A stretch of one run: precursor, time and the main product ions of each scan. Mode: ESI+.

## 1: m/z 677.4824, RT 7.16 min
677.4766   999,
675.4319   31,
675.3475   30,
674.5077   27,
674.4515   38,
673.6019   32,
367.1321   29,
366.1401   250,
365.1349   738,
363.2741   27,
338.1099   123,
337.1036   415,
278.9039   28,
101.0742   26

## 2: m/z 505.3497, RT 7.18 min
505.3481   999,
503.3727   142,
503.3292   34,
503.2881   28,
502.3865   119,
458.3009   25,
217.1416   24,
207.1276   32,
179.1019   25,
166.9959   30,
139.0371   31,
123.1027   33,
101.0583   54,
81.0269   62

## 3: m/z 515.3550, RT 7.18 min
515.3574   999,
513.3540   173,
512.9919   41,
481.3784   37,
477.3377   96,
471.1962   40,
321.1978   35,
308.1629   41,
303.1791   36,
272.1018   36,
263.0849   38,
217.1465   37,
188.1661   34,
142.9447   56

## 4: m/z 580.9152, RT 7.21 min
580.9233   462,
578.4025   353,
572.9110   353,
567.4484   814,
563.3664   353,
329.3053   386,
311.2181   554,
284.8992   353,
215.1514   739,
205.1028   327,
186.1218   999,
137.0955   495,
117.0911   957,
81.0326   420

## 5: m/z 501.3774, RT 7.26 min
501.3761   999,
499.3772   343,
499.3021   31,
498.2752   138,
442.2162   31,
409.1107   28,
353.8614   30,
329.0940   33,
315.1845   36,
257.0752   24,
195.0283   37,
163.1509   31,
127.0896   27,
89.0491   24

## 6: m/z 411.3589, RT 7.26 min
411.3561   999,
395.3695   590,
395.3512   438,
392.2195   371,
234.1564   428,
203.1816   323,
191.1809   342,
177.1612   352,
175.1486   571,
173.1291   333,
157.1022   514,
149.0607   561,
145.0992   371,
110.0589   390

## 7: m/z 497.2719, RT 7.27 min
497.2725   999,
495.3405   54,
495.2987   115,
495.2634   46,
494.5745   49,
480.3987   38,
479.3937   98,
458.3300   23,
442.2093   34,
441.2100   179,
385.1509   47,
201.1589   29,
195.1048   24,
121.0306   24

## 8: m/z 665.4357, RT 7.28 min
665.4350   999,
663.9086   126,
663.4673   279,
663.4398   237,
663.3595   126,
446.3195   143,
445.3173   503,
366.1413   230,
365.1314   292,
338.1105   117,
337.0999   182,
325.2005   188,
151.1098   149,
133.0850   152

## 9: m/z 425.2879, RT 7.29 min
425.2878   999,
423.3222   8,
409.3454   6,
399.3733   8,
367.1882   10,
291.2154   8,
281.1729   7,
199.1464   7,
180.9928   11,
167.1839   6,
162.9837   9,
162.1317   6,
155.8135   6,
153.0950   7

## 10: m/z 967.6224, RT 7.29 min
967.6174   999,
965.6616   66,
964.6557   54,
963.6724   120,
952.6642   69,
922.6106   100,
921.6030   60,
863.5748   57,
601.3311   54,
558.8334   43,
365.2450   49,
345.6702   48,
255.1320   45,
226.1152   47

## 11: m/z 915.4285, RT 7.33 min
789.9883   22,
677.9733   22,
603.3181   77,
602.3142   349,
601.3116   999,
545.2520   43,
527.2324   31,
499.2435   31,
471.1768   22,
315.0994   104,
259.0348   57,
179.0684   41

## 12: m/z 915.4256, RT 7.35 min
911.6409   20,
603.3173   58,
602.3156   311,
601.3125   999,
545.2521   30,
527.2398   44,
499.2410   33,
471.1731   40,
315.0958   105,
259.0337   47,
179.0687   40

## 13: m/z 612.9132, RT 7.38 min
612.9142   999,
610.4204   102,
609.9304   96,
609.4034   102,
561.2391   99,
431.3853   93,
337.1049   137,
244.1602   125,
168.1026   93,
165.0597   96,
152.9988   181,
133.1047   96,
117.0873   111,
102.0653   105

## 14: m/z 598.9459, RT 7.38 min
579.3272   215,
546.2561   121,
545.2474   523,
527.2369   554,
499.2433   384,
471.1794   274,
443.1833   146,
316.1013   121,
315.0966   999,
262.9958   249,
259.0358   518,
213.0295   144,
180.9901   208,
179.0670   448

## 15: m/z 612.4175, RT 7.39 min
612.4163   999,
610.4418   81,
609.4212   80,
443.2931   67,
411.3615   48,
410.2942   43,
393.3576   101,
295.2078   55,
244.1630   43,
215.1488   44,
175.1361   67,
142.9511   51,
117.0923   57,
87.0431   84

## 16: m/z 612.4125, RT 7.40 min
612.4141   999,
610.3462   61,
609.9333   55,
609.3578   78,
608.8697   51,
601.9230   56,
563.3334   35,
447.2924   36,
273.1916   44,
233.1724   43,
215.1414   50,
186.1219   71,
175.1335   64,
117.0905   102

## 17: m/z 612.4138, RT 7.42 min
612.4162   999,
610.4351   36,
609.3687   44,
608.3761   34,
595.3309   45,
389.2639   31,
273.1902   55,
269.1395   32,
233.1752   65,
215.1469   32,
186.1255   86,
175.1307   39,
133.0869   35,
81.0304   52

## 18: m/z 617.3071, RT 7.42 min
617.3045   999,
615.4375   124,
615.3781   58,
614.4193   94,
613.9218   72,
600.4348   58,
561.2410   78,
401.2893   124,
389.1709   93,
357.2706   58,
317.1749   68,
315.1004   144,
269.1318   108,
168.1076   65

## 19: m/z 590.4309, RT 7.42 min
588.3954   168,
587.3646   221,
533.2505   174,
397.2180   206,
291.2152   230,
233.1762   395,
176.1366   189,
175.1307   598,
173.1209   304,
137.1075   194,
130.0100   144,
117.0907   999,
108.0838   162,
99.0799   192

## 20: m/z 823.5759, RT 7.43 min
823.5687   999,
821.5837   101,
821.5031   245,
820.5985   106,
820.4836   158,
819.5934   179,
819.4901   254,
719.0176   78,
705.1976   75,
404.7283   85,
365.1449   181,
323.7224   78,
313.6995   75,
232.9856   87

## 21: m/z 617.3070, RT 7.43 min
617.3068   999,
615.4218   70,
614.4149   65,
613.9211   80,
613.4012   53,
401.2907   51,
389.1707   65,
337.1047   37,
315.0933   65,
269.1366   35,
259.0322   54,
179.0659   62,
167.0674   50,
85.0981   41

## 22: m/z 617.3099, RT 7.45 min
617.3054   999,
615.3943   54,
614.4224   99,
614.3559   65,
613.9067   146,
561.2621   47,
487.1799   54,
401.2896   97,
389.1764   111,
337.1000   64,
317.1768   56,
315.0885   53,
269.1414   102,
179.0647   67

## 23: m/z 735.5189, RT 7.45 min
735.5228   999,
733.4656   38,
732.4963   42,
731.5178   50,
731.4541   30,
729.4565   40,
727.9739   38,
665.2790   31,
574.4655   46,
423.2108   29,
421.2751   32,
277.2132   38,
274.2438   38,
262.8779   29

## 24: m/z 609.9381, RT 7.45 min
608.3873   712,
607.4020   379,
606.3829   333,
602.4238   379,
331.2061   287,
302.2062   293,
295.2311   321,
265.1185   511,
233.1717   339,
215.1296   591,
209.0566   655,
186.1267   999,
175.1332   321,
157.1043   390

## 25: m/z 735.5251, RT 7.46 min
735.5240   999,
733.5255   54,
733.4727   42,
732.6035   41,
732.5573   33,
732.4980   51,
732.4248   59,
730.4550   40,
671.0733   38,
574.4702   38,
556.4616   39,
365.1372   37,
254.1994   32,
121.0990   32

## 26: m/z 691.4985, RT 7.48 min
691.5009   999,
689.4564   48,
689.3484   30,
688.5508   45,
686.4575   35,
685.4250   36,
682.9566   34,
651.0619   27,
642.4283   25,
598.0190   27,
426.2061   27,
371.2341   24,
337.1082   57,
113.0932   29

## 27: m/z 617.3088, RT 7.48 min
617.3083   999,
615.4251   115,
613.9180   132,
599.4259   138,
521.3405   72,
515.2374   87,
401.2818   73,
337.1115   67,
331.0913   91,
317.1680   81,
315.0988   229,
269.1380   170,
179.0660   153,
117.0946   76

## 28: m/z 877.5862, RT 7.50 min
877.5834   999,
875.5738   45,
874.6117   78,
873.6315   50,
873.5770   46,
863.5785   89,
803.6126   46,
797.4495   42,
463.2682   55,
337.1078   110,
309.2750   72,
207.1172   42,
184.8898   56,
177.1123   56

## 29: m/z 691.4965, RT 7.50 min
691.4938   999,
689.4651   199,
688.5002   63,
685.9537   156,
685.4125   80,
683.4938   70,
639.3333   59,
614.8952   65,
516.3769   61,
391.2423   70,
389.1979   63,
375.2589   63,
273.1051   61,
137.0986   110

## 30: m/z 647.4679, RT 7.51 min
647.4688   999,
644.4995   38,
644.4274   38,
641.4050   40,
638.9166   57,
377.3230   32,
351.2134   44,
338.1107   64,
337.1041   657,
250.1176   39,
221.1229   49,
175.1077   60,
120.0272   32,
117.0867   43

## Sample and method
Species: Homo sapiens
MS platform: maXis
Material: feces
Project: Danone fermentation study
Tags: fecal, fermentation, fermented foods
Repository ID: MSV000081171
